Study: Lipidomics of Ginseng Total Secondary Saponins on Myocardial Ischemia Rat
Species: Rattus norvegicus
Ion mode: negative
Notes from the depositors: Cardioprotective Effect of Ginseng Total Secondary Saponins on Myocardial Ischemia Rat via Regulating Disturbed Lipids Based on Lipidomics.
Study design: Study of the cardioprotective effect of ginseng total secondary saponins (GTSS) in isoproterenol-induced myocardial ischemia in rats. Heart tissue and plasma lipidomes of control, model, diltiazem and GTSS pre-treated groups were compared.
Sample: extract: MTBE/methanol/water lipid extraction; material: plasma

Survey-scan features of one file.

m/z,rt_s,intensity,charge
855.581,1376,2.4e3,-
878.593,1378,2.4e3,-
568.363,1378,1.9e3,-
781.462,1382,1.6e3,-
740.474,1383,8.9e2,-
717.478,1384,1.1e3,-
716.524,1387,1.5e3,-
505.333,1388,1.9e3,-
839.598,1388,1.1e3,-
898.578,1389,1.2e3,-
792.494,1391,1.7e3,-
713.455,1391,1.1e3,-
941.640,1393,1.9e3,-
745.485,1394,1.8e3,-
505.333,1399,1.4e3,-
855.583,1400,1.9e3,-
568.363,1400,1.4e3,-
413.279,1407,1.3e3,-
628.413,1410,1.6e3,-
886.555,1411,1.2e3,-
762.513,1412,2.0e3,-
941.639,1413,1.6e3,-
555.304,1418,1.8e3,-
859.692,1420,2.0e3,-
723.470,1421,1.3e3,-
805.581,1422,1.6e3,-
894.548,1431,3.1e3,-
